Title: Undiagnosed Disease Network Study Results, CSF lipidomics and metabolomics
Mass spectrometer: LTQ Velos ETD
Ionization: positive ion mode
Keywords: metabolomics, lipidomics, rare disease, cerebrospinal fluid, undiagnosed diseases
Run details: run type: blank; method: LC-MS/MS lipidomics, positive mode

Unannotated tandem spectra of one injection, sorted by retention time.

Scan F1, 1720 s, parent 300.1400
283.1139 : 10000
282.1136 : 8709
264.0020 : 979
259.0459 : 481
258.3007 : 617
256.2536 : 861
254.1837 : 1098
250.0625 : 608
245.0913 : 580
242.0640 : 988
240.9381 : 4035
240.0710 : 5030
225.0852 : 716
204.0516 : 3401
198.2270 : 650
196.9860 : 1587
168.9490 : 909
151.9417 : 721
139.1095 : 556
130.9961 : 1703
125.9469 : 1928
122.9363 : 1587
113.9539 : 2196
112.1054 : 2712
98.9270 : 480
98.0561 : 627

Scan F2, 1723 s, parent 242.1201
225.0915 : 5479
224.0768 : 10000
223.1510 : 1171
207.1181 : 434
206.0612 : 801
200.1689 : 2047
198.0587 : 482
197.0523 : 825
196.1205 : 2722
185.1322 : 637
184.1410 : 1691
183.1691 : 2056
182.0918 : 7886
171.9876 : 410
170.1255 : 778
169.1387 : 2588
168.1782 : 1582
164.9926 : 719
164.0908 : 862
143.0957 : 420
142.0310 : 1296
137.0461 : 443
128.1110 : 430
111.1312 : 775
105.9631 : 433
98.0554 : 884

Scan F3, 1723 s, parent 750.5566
633.2565 : 9475
576.3374 : 9052
514.5269 : 10000
451.9667 : 9303
414.0064 : 8857
285.3339 : 9773
182.1137 : 9201
181.8838 : 8363
130.1600 : 8418

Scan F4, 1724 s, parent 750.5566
750.5554 : 10000
733.4932 : 2233
732.4833 : 9567
720.4415 : 970
715.6126 : 694
714.4008 : 1204
692.5494 : 1440
691.6971 : 1155
690.5371 : 1081
688.5167 : 890
687.5283 : 1059
676.1728 : 789
674.5864 : 1026
665.3748 : 1004
663.4816 : 1404
662.3644 : 1142
644.5117 : 722
635.3962 : 618
627.0931 : 667
624.8240 : 629
619.7305 : 610
569.1328 : 607
550.4568 : 812
503.2756 : 720
457.2302 : 917
415.2123 : 795
335.2119 : 570
237.0945 : 1008

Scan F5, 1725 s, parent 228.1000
226.0761 : 410
211.1375 : 9165
210.2124 : 10000
200.1740 : 834
193.1543 : 3582
192.1780 : 6782
186.9936 : 2017
186.2231 : 1366
183.1095 : 832
182.1540 : 3103
170.0695 : 7153
169.0335 : 2249
168.0186 : 8691
165.0013 : 423
161.0570 : 921
156.1655 : 420
152.9947 : 461
146.0064 : 648
138.1055 : 654
115.1115 : 1222
112.0369 : 1353
110.1204 : 1641
109.1086 : 482

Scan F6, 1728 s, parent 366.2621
363.8713 : 3183
348.2894 : 3353
348.2162 : 10000
320.3001 : 4247
284.2928 : 4631
270.7018 : 3023
220.7864 : 2813
209.2007 : 2959
121.1009 : 3365
121.0886 : 3309
105.8951 : 2436

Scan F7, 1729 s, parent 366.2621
349.2801 : 3992
348.2539 : 10000
331.3274 : 893
330.2413 : 598
323.2659 : 489
320.1789 : 612
313.2947 : 707
309.1664 : 1519
308.1633 : 1427
307.1306 : 1954
306.1737 : 2046
303.1063 : 624
292.3065 : 506
281.0205 : 598
279.1314 : 1313
277.2015 : 562
265.2726 : 851
263.2207 : 705
252.0630 : 551
193.1197 : 692
156.0326 : 612
153.0828 : 478
124.1317 : 565
123.0672 : 898
111.0293 : 431

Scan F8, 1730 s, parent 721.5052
595.3297 : 2936
469.1976 : 3505
372.1684 : 4955
371.1624 : 10000
357.1453 : 5082
343.0614 : 3043
321.2678 : 2414
292.9840 : 3071
255.1204 : 3372
218.7959 : 2361
211.0932 : 3342
197.0781 : 4701
181.0836 : 5086
173.7857 : 2353
157.8413 : 2287
137.0569 : 6552
123.0410 : 8690

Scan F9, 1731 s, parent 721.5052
721.5116 : 10000
704.5397 : 1920
703.5683 : 3164
702.7039 : 2559
686.6677 : 567
685.7599 : 919
664.3859 : 566
663.3413 : 1428
661.4937 : 3774
660.6298 : 781
636.5266 : 1964
633.3740 : 911
617.5516 : 564
605.4655 : 600
595.3823 : 1787
591.3925 : 942
549.0260 : 687
533.4828 : 553
531.3314 : 1342
513.4155 : 909
489.3076 : 570
465.5565 : 594
459.3167 : 540
435.2028 : 535
403.2341 : 893
387.2952 : 635
383.1948 : 532
309.1486 : 551

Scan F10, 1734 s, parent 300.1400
283.0873 : 10000
282.2345 : 6357
272.1012 : 1459
265.2726 : 616
258.2052 : 3293
254.1634 : 1321
252.2781 : 1307
245.0918 : 2410
240.0461 : 731
238.0323 : 525
211.9160 : 983
196.9687 : 780
195.1024 : 626
184.1594 : 771
177.8488 : 1235
150.1450 : 661
137.9140 : 489
126.9946 : 1009
124.0348 : 920
114.0833 : 2515
112.0833 : 785
106.0942 : 1054
100.0951 : 845
98.9223 : 659
98.0328 : 453

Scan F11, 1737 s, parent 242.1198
242.1172 : 413
225.2001 : 4114
224.1145 : 10000
207.0420 : 409
206.1370 : 1130
200.0569 : 2059
199.0316 : 875
197.9812 : 556
196.1354 : 553
184.1099 : 620
183.0860 : 2527
182.0417 : 7876
172.0840 : 471
169.1064 : 2184
165.0368 : 555
156.2047 : 775
140.0165 : 441
137.1801 : 800
123.0266 : 881
111.0475 : 740
98.0931 : 1110

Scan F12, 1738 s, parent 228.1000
211.0876 : 4617
210.1036 : 10000
199.8754 : 791
194.1589 : 447
193.1911 : 2510
192.1232 : 3186
186.9978 : 2205
186.1877 : 3049
182.0737 : 2749
175.1283 : 1038
170.1272 : 2971
169.0700 : 3274
168.0498 : 3884
155.0374 : 721
152.0578 : 724
151.0699 : 444
141.9280 : 540
126.0230 : 929
125.0422 : 599
122.0787 : 1388

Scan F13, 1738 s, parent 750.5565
750.5518 : 10000
551.3246 : 4741
517.8817 : 3577
407.4136 : 3344
332.1200 : 3919
206.8786 : 3539
204.9754 : 3657
149.1663 : 4413
145.1720 : 3788
115.0857 : 4489
102.1269 : 3747

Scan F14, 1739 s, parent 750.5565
750.5630 : 10000
735.8763 : 677
733.4521 : 2341
732.5773 : 4806
716.4758 : 644
715.4243 : 2677
714.1446 : 586
693.3663 : 844
692.2935 : 2131
691.5653 : 1744
690.4830 : 3196
689.8125 : 1074
674.4293 : 1083
665.1349 : 2734
664.3135 : 676
663.3885 : 1772
659.2883 : 550
646.3280 : 796
641.9014 : 895
630.6138 : 744
614.2197 : 2409
564.9910 : 619
560.4402 : 724
543.5543 : 656
518.3500 : 645
494.3481 : 763
487.2244 : 756
367.2045 : 647

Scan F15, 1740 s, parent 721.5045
697.8505 : 5049
661.4346 : 5021
650.9036 : 4075
605.5137 : 3934
605.3770 : 4743
595.3350 : 8480
549.3071 : 6369
469.1924 : 5077
386.1804 : 4514
374.1996 : 3744
373.1579 : 4050
371.1606 : 6499
360.9397 : 3483
357.1485 : 9219
277.7301 : 3478
255.1179 : 4539
211.0929 : 7048
197.0779 : 9923
195.0996 : 5999
181.0836 : 8783
133.8949 : 3385
128.8923 : 3237
123.9859 : 3990
123.0413 : 10000

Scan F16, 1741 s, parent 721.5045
712.5812 : 1579
704.4557 : 1579
703.6011 : 10000
702.6970 : 3255
694.4506 : 1340
685.6683 : 1488
663.3638 : 4684
661.4044 : 7500
647.4556 : 1217
636.3565 : 2052
633.4749 : 2280
631.4192 : 1404
625.5742 : 1219
619.4984 : 1589
595.2732 : 5960
591.4127 : 2463
589.2768 : 1394
585.1159 : 3643
575.2884 : 1205
573.5387 : 1509
559.4294 : 1688
519.3781 : 1237
501.3799 : 1548
477.1921 : 1422
445.2629 : 1489
401.1357 : 1471
385.2887 : 1514
371.0439 : 2174

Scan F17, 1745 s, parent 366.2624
350.3450 : 568
349.1445 : 5830
348.1999 : 10000
331.1933 : 1382
330.2857 : 1008
324.1703 : 1371
323.1193 : 515
322.1611 : 546
321.1781 : 779
320.1555 : 1273
309.2109 : 1039
308.2289 : 2554
307.2393 : 1176
306.1234 : 2476
305.2133 : 648
304.2378 : 688
292.1008 : 726
281.1787 : 1063
279.1183 : 1239
278.1658 : 754
263.3044 : 529
252.0216 : 692
239.0664 : 618
237.1129 : 518
230.0719 : 509
194.1075 : 501
137.9901 : 551
123.0408 : 637

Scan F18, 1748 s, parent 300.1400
283.1891 : 10000
282.1338 : 5674
280.7686 : 695
264.0359 : 1813
244.2683 : 550
239.9247 : 3628
238.0237 : 867
227.0049 : 586
217.9732 : 428
211.0502 : 1004
199.0957 : 2839
196.1607 : 683
190.0777 : 608
186.0482 : 654
185.1718 : 891
181.1192 : 598
180.1279 : 1087
177.2291 : 853
169.9464 : 842
169.1457 : 1199
153.1122 : 413
150.9882 : 978
122.9508 : 440
98.0237 : 789
74.0655 : 468

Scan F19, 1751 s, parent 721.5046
685.6028 : 3265
644.9380 : 2740
578.1363 : 3654
520.1744 : 3822
469.1859 : 3521
385.1797 : 3801
372.1634 : 6018
371.1625 : 10000
357.1442 : 8268
311.1567 : 3068
309.2162 : 3513
255.1156 : 3313
253.1391 : 4614
209.0760 : 3686
197.0780 : 6674
182.1075 : 2817
181.0829 : 4206
137.0572 : 4995
123.0414 : 9947
107.9647 : 3705
101.9908 : 2966

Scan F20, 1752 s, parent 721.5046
704.4167 : 3168
703.4073 : 10000
702.3691 : 3935
687.4756 : 1467
686.4115 : 1435
685.4678 : 3820
675.5861 : 1967
663.4507 : 5432
662.4810 : 1314
661.5020 : 9241
650.3326 : 1349
647.1523 : 3229
636.3727 : 4343
633.2817 : 4446
602.7212 : 1841
595.3444 : 5135
591.2101 : 3185
590.4677 : 1832
589.3354 : 1611
585.8819 : 1892
585.1119 : 1824
535.3538 : 1542
533.2161 : 3355
531.2491 : 2561
491.4041 : 1398
405.2244 : 2063
403.1990 : 1431
377.2440 : 1415

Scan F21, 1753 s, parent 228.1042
228.1052 : 693
211.0121 : 6523
210.0459 : 10000
193.1368 : 599
192.0590 : 1448
187.0252 : 3896
186.1220 : 2255
184.0475 : 1328
182.0469 : 2629
175.0602 : 850
170.0378 : 6157
169.1349 : 3914
168.0620 : 4421
167.2051 : 1190
164.9750 : 451
160.1123 : 492
158.0279 : 656
156.2052 : 992
154.9315 : 634
153.0882 : 506
140.0476 : 853
133.0061 : 767
128.0776 : 466
114.0444 : 1345
112.0101 : 1331
109.1178 : 1670
98.9928 : 762
98.0172 : 432

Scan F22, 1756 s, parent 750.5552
731.5956 : 7573
481.3484 : 6915
284.3434 : 7661
281.8955 : 6813
127.0799 : 7197
115.9526 : 10000
98.1306 : 6371

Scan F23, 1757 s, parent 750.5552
741.9740 : 2003
733.6622 : 4085
732.8653 : 10000
732.1636 : 5966
715.7613 : 1420
714.8816 : 2329
713.6336 : 1612
693.4125 : 1908
692.3802 : 5139
691.3303 : 3531
690.5529 : 5994
676.4436 : 2449
665.2744 : 5206
663.3577 : 2250
662.4550 : 1377
646.5309 : 2826
632.4891 : 2584
625.5152 : 2491
620.3294 : 2680
615.1014 : 1835
614.1722 : 2060
564.4535 : 1694
562.2421 : 1548
527.4344 : 1381
508.8432 : 1645
498.2032 : 1675
462.4095 : 2538
444.3693 : 1651

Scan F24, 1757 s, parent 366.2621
348.3199 : 3406
348.2166 : 10000
330.2699 : 2564
330.2058 : 4337
330.1556 : 2267
320.2951 : 3154
161.8148 : 2341
123.1160 : 2976
123.0805 : 2798
121.1013 : 3610
92.9569 : 2531

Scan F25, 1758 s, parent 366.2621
349.3217 : 6196
348.1797 : 10000
338.2909 : 538
332.2925 : 558
331.3521 : 978
330.1848 : 970
321.3483 : 481
320.2635 : 1500
309.1030 : 468
308.0128 : 510
307.0832 : 2769
306.0998 : 2932
303.1704 : 885
293.1392 : 532
292.1421 : 492
282.1696 : 911
281.2067 : 684
279.1594 : 1541
278.1557 : 1769
277.1285 : 699
268.3085 : 612
265.1394 : 481
181.1468 : 515
178.1137 : 478
155.1479 : 643
151.0968 : 524
122.9837 : 550
97.0494 : 588

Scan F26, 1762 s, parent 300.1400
283.1053 : 4691
282.1708 : 10000
271.1808 : 1881
265.2332 : 533
258.1074 : 2639
245.0752 : 2623
241.8614 : 1067
240.1635 : 3548
216.1957 : 942
212.2130 : 1939
208.2518 : 611
178.1154 : 914
155.0716 : 3088
154.0191 : 673
152.0773 : 553
141.0179 : 708
114.0719 : 4301

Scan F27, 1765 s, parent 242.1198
225.1548 : 4741
224.1158 : 8208
223.1227 : 449
207.0458 : 1261
206.0118 : 966
204.2591 : 513
201.0268 : 823
200.0815 : 972
199.1514 : 1707
197.2360 : 474
195.2119 : 488
183.0035 : 2822
182.0128 : 10000
181.2039 : 905
180.1175 : 510
172.1149 : 461
169.1118 : 2737
167.9664 : 839
165.9344 : 1116
154.1342 : 479
139.0501 : 497
128.1423 : 928
98.1125 : 1633
95.0291 : 467
81.0524 : 451

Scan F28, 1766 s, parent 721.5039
693.9311 : 2057
644.3510 : 2171
595.3339 : 5129
549.3101 : 2590
469.1907 : 3008
458.2531 : 2859
449.6662 : 2121
446.9115 : 2369
405.1467 : 2557
398.3476 : 2237
373.1674 : 2617
372.1628 : 4236
371.1620 : 10000
357.1452 : 6477
296.1518 : 2833
290.2744 : 2199
269.1343 : 2932
267.1159 : 2732
255.1185 : 3303
237.1062 : 2859
220.1877 : 2154
206.0181 : 1962
197.0789 : 4512
195.1000 : 3995
193.0846 : 2866
181.0836 : 5106
123.8767 : 1926
123.0412 : 5584

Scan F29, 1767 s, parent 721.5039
704.4839 : 2285
703.6821 : 10000
702.8472 : 4552
685.2988 : 2081
675.5190 : 1441
663.4542 : 2509
662.2724 : 1469
661.4116 : 8482
660.4449 : 1452
647.4422 : 1698
643.4789 : 1713
636.6987 : 2796
635.6716 : 2567
633.3194 : 2899
617.3731 : 3003
605.4606 : 2231
595.3646 : 2751
591.3580 : 5813
589.4645 : 1693
586.2995 : 1731
585.1772 : 1670
565.4974 : 1392
535.2736 : 1649
533.4474 : 1760
531.3290 : 1875
489.4933 : 1769
435.3459 : 1683
343.1269 : 1496

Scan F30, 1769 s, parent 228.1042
211.0240 : 10000
210.1715 : 8433
200.2219 : 2776
198.0810 : 646
192.2313 : 8311
187.1082 : 1637
186.2298 : 3052
185.1173 : 1289
184.1450 : 545
182.1909 : 1693
170.1375 : 4265
169.1888 : 2128
164.1455 : 789
156.0871 : 555
153.8610 : 1234
140.1342 : 950
130.1610 : 438
122.9849 : 789
112.1091 : 844
101.0172 : 492
99.1008 : 1012
90.0871 : 709

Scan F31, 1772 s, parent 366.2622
349.3199 : 4817
348.2105 : 10000
331.3357 : 2266
330.2417 : 496
324.1805 : 433
322.7321 : 722
320.1278 : 765
310.3622 : 557
309.1729 : 1381
308.1611 : 1249
307.1539 : 2037
306.1234 : 4165
292.1987 : 534
290.0514 : 633
284.1211 : 778
282.2003 : 628
281.0840 : 862
279.1986 : 953
278.2145 : 1161
267.0595 : 535
265.0630 : 705
252.1410 : 619
249.1073 : 429
243.1852 : 810
237.0720 : 720
235.9337 : 470
180.0982 : 608
123.0917 : 1037

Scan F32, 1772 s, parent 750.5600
750.5490 : 10000
693.2422 : 4313
614.9704 : 4218
472.3689 : 3864
462.4391 : 4284
371.0161 : 4276
289.9167 : 4387
269.7900 : 4005
227.9206 : 4470
188.8623 : 4017
168.8054 : 4379
152.9073 : 4466
149.9559 : 4507
102.9778 : 3963
92.0629 : 4185

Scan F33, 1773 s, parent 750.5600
733.3445 : 9758
732.4742 : 10000
720.5943 : 1058
715.4446 : 4207
706.3824 : 1104
703.8636 : 1209
693.3441 : 1144
692.4428 : 8781
691.3220 : 2536
690.5045 : 4727
689.8359 : 1249
687.3360 : 2448
665.2384 : 3138
663.3975 : 1998
662.5146 : 1023
638.3750 : 1532
634.2467 : 1621
620.4150 : 1295
614.2695 : 2517
613.5291 : 1037
607.3373 : 1776
606.3267 : 1064
560.2531 : 1231
545.5603 : 1144
516.3637 : 982
337.0865 : 1017
298.1423 : 1213
254.9879 : 1131

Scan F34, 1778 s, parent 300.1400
292.2782 : 3099
283.1771 : 9543
282.2683 : 10000
272.1007 : 454
265.2348 : 1081
255.9466 : 1077
245.0282 : 1180
242.1109 : 1088
240.2074 : 3654
220.1168 : 788
209.1226 : 2382
207.0448 : 2007
186.1763 : 796
185.1414 : 873
177.1814 : 1393
169.1568 : 1108
167.9917 : 881
123.0853 : 725
95.9210 : 675

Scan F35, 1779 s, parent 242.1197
225.2139 : 4888
224.2585 : 9448
223.1891 : 1030
215.0735 : 424
206.0957 : 1743
200.0000 : 3872
197.2115 : 635
194.1976 : 501
184.0403 : 1011
183.0599 : 2377
182.0163 : 10000
178.1933 : 534
171.1947 : 740
169.0909 : 2135
166.1734 : 983
157.1208 : 485
156.1281 : 603
154.1362 : 732
143.8466 : 473
142.0009 : 1063
138.9015 : 438
138.0429 : 688
133.1468 : 580
126.0618 : 1216
123.0248 : 510
101.0496 : 679
98.0031 : 2876
81.0960 : 916

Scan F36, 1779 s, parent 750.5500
750.5485 : 10000
685.2551 : 4405
679.3809 : 5128
552.7131 : 3564
483.5152 : 4489
447.4566 : 4240
406.3117 : 4156
339.2821 : 4240
320.1941 : 3907
246.7276 : 3773
234.1053 : 4183
229.1380 : 3594
182.1711 : 3746
179.1568 : 4607
159.0040 : 4230

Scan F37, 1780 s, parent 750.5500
733.5414 : 6474
732.5443 : 10000
731.5359 : 2672
720.4927 : 2158
716.7030 : 2023
715.6938 : 1182
714.6118 : 1483
707.6508 : 1539
705.8317 : 1507
693.2531 : 1661
692.4747 : 7662
691.6506 : 2191
690.8550 : 4181
689.9932 : 2515
687.5580 : 1901
676.4870 : 1156
672.8535 : 1353
665.3541 : 2560
663.4397 : 4486
650.2801 : 2837
620.4486 : 2434
615.1755 : 2548
614.2532 : 1571
604.5107 : 1471
579.9030 : 1902
575.7623 : 1434
534.4520 : 1483
357.2328 : 1588

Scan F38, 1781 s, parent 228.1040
211.0837 : 5781
210.1747 : 10000
196.1326 : 1267
193.1544 : 1936
192.1602 : 5781
187.0163 : 1410
184.1302 : 502
182.1617 : 1398
181.0836 : 492
170.1058 : 5532
169.0686 : 5513
168.1643 : 1643
166.2038 : 882
143.1593 : 882
140.0142 : 763
128.0492 : 1288
114.0205 : 607
113.0553 : 1027
112.1068 : 518
110.1011 : 550
101.0278 : 1526

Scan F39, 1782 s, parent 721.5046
717.2730 : 2321
605.3799 : 3547
603.6237 : 2410
595.3329 : 4889
539.0936 : 2552
449.2456 : 2406
438.6880 : 2516
415.1064 : 2410
371.1624 : 10000
357.1476 : 9586
332.0316 : 2393
325.1509 : 3052
323.3624 : 2188
255.1176 : 4372
250.8801 : 2815
237.1419 : 2729
211.0919 : 5084
197.0773 : 7069
181.0833 : 6005
137.0568 : 4291
123.0414 : 7882

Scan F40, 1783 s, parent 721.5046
704.5763 : 4887
703.4513 : 8786
702.5120 : 3756
689.6091 : 1761
675.5536 : 2236
674.8265 : 1648
663.3303 : 5124
662.2415 : 2166
661.3801 : 10000
659.5459 : 1701
647.3535 : 5019
636.3722 : 4042
633.5465 : 3275
595.2732 : 4302
591.2740 : 4506
589.4335 : 1741
586.0798 : 2736
585.1810 : 2747
575.3586 : 1529
547.3395 : 2909
545.3109 : 1706
533.4174 : 2229
531.2749 : 2630
501.0888 : 1529
421.2368 : 1781
405.2923 : 1547
387.1987 : 1773
371.1486 : 2268

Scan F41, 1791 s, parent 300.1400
284.9091 : 903
284.1591 : 1936
283.1696 : 8149
282.3322 : 10000
272.0231 : 1348
271.0698 : 1232
268.1907 : 1290
266.0487 : 1799
264.0602 : 2627
259.0433 : 2496
258.0683 : 1199
256.2718 : 2244
254.2515 : 3125
252.1907 : 2925
242.0714 : 640
241.1826 : 3572
240.2771 : 6221
226.2320 : 1053
224.1763 : 1119
212.0840 : 1625
181.1922 : 1769
179.0261 : 3640
168.0828 : 1320
151.9024 : 6353
140.0165 : 2725
137.8546 : 4204
128.1045 : 2374
123.0308 : 765

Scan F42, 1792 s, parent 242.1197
225.1934 : 3440
224.1705 : 10000
214.0743 : 428
206.2043 : 439
200.9828 : 626
200.2263 : 1747
196.0504 : 701
184.1450 : 654
183.0008 : 1442
181.8707 : 5249
180.0191 : 514
169.0222 : 2983
166.0753 : 468
147.0202 : 436
135.0383 : 420
126.0749 : 569
122.9917 : 435
100.0685 : 645
98.0921 : 1340
74.1044 : 431

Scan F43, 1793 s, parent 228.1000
211.0523 : 7241
210.1534 : 10000
200.2425 : 1375
193.9065 : 959
193.1307 : 1105
192.1639 : 4880
187.0051 : 4043
185.9808 : 3022
182.1538 : 1683
179.0893 : 899
175.1655 : 1584
172.0642 : 537
170.0533 : 4578
169.2110 : 4246
168.0731 : 4036
166.1062 : 799
156.0497 : 742
151.1033 : 765
144.1821 : 883
139.0541 : 484
114.0498 : 739
112.0894 : 1445
110.0311 : 751
97.1258 : 676
95.1270 : 675
83.9389 : 472
80.9588 : 425

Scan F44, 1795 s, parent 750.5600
750.5699 : 10000
694.9565 : 3890
645.8224 : 3441
582.0360 : 3912
431.5019 : 3332
366.6672 : 4166
307.7866 : 3745
277.2939 : 4803
258.7710 : 3199
255.1222 : 3788
182.8523 : 3688
149.9551 : 3762
148.9813 : 3439
137.1386 : 3624
137.1044 : 3957
92.9971 : 4014

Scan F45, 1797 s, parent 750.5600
742.3622 : 1789
733.6589 : 8470
732.5554 : 10000
718.4568 : 2352
715.7104 : 2250
714.7164 : 1795
692.9700 : 3660
692.3271 : 5977
691.5293 : 4305
690.4817 : 6859
676.5296 : 3423
675.6769 : 1633
665.2805 : 8476
664.4708 : 1405
663.5064 : 2531
620.4362 : 3258
615.0983 : 3393
614.0645 : 3506
561.9413 : 1341
546.3190 : 1294
506.4317 : 2534
502.2214 : 2372
493.5829 : 1281
462.3729 : 1859
445.3973 : 1616
343.2000 : 1775
266.9816 : 1341
194.9842 : 1520

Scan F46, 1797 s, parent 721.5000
661.4077 : 4023
605.3729 : 3395
595.3351 : 9705
564.5176 : 2706
555.9493 : 2965
537.2391 : 3141
490.6853 : 3342
398.2982 : 2735
385.1855 : 2965
372.1647 : 6848
371.1630 : 10000
357.1446 : 6121
309.1411 : 3133
255.1203 : 5384
250.0876 : 2495
238.7433 : 2683
237.1102 : 4208
235.9322 : 3316
197.0780 : 7572
195.0983 : 4208
181.0839 : 6890
180.1927 : 3080
140.8522 : 3013
123.0412 : 6272

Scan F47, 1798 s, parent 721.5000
704.5210 : 2591
703.4290 : 10000
685.4842 : 1791
676.8724 : 1480
663.2051 : 4556
661.5156 : 8493
660.7349 : 1513
655.5909 : 1167
647.5704 : 1263
639.3568 : 1350
636.4658 : 2810
633.4791 : 2594
629.4163 : 1328
595.3583 : 2099
591.3801 : 1988
588.3783 : 1274
586.0408 : 1894
585.1068 : 1411
531.3151 : 1903
515.3566 : 1167
493.2262 : 1126
489.3835 : 2147
485.2894 : 1229
477.1868 : 1417
459.4183 : 1369
397.3006 : 1225
387.2283 : 1476
373.1519 : 1503

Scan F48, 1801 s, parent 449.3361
432.2118 : 1925
431.2367 : 10000
413.1921 : 1830
408.0916 : 661
405.2846 : 815
403.2446 : 1095
391.1990 : 2096
390.4375 : 603
389.2961 : 4514
387.1733 : 821
378.2571 : 502
375.2324 : 838
367.2527 : 610
364.2763 : 1016
361.2536 : 2009
349.1783 : 471
347.2134 : 438
337.2214 : 707
334.9708 : 911
333.2680 : 475
319.1894 : 900
312.9380 : 1439
277.0540 : 552
249.0511 : 453
237.2072 : 506
176.9552 : 600
151.0091 : 462
149.0211 : 441

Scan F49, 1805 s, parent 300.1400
283.2139 : 10000
282.0666 : 2430
266.0536 : 1249
264.0869 : 1016
257.9472 : 3254
256.1905 : 546
254.1809 : 743
245.0433 : 768
241.1729 : 664
240.0667 : 2109
236.0198 : 587
226.0409 : 1887
214.2256 : 1411
213.2142 : 1742
199.0913 : 1045
194.9186 : 2452
185.1873 : 732
162.0132 : 773
155.0404 : 837
151.0423 : 722
127.9746 : 568
118.9731 : 580
114.1058 : 3813
97.0971 : 407

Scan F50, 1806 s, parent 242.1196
225.1508 : 6094
224.0398 : 8765
214.2252 : 1000
212.1797 : 572
205.1312 : 715
199.8756 : 2524
198.9893 : 583
196.1712 : 1959
195.1066 : 685
194.0817 : 638
192.1816 : 486
184.1271 : 851
183.1107 : 1486
182.0214 : 10000
181.2263 : 1523
179.1098 : 1154
172.0775 : 977
168.9742 : 1542
168.0598 : 1890
164.0989 : 470
142.1461 : 511
127.1270 : 804
111.8985 : 512
98.0328 : 643
80.9845 : 404

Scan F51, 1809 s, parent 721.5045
702.3804 : 2677
661.4518 : 2372
647.9249 : 2498
605.3746 : 2522
587.7524 : 2675
469.1923 : 3697
450.2887 : 2145
373.1663 : 2679
372.1640 : 4765
371.1622 : 10000
357.1463 : 5752
354.1229 : 2073
343.1292 : 2546
269.1327 : 2493
255.1183 : 2940
253.1421 : 3223
237.1124 : 2662
211.0935 : 2810
197.8953 : 2114
197.0764 : 5628
195.0982 : 3878
191.0697 : 2416
181.0824 : 4487
137.0566 : 3285
123.0410 : 6637
114.0975 : 2102
109.0492 : 2021
97.0359 : 2383
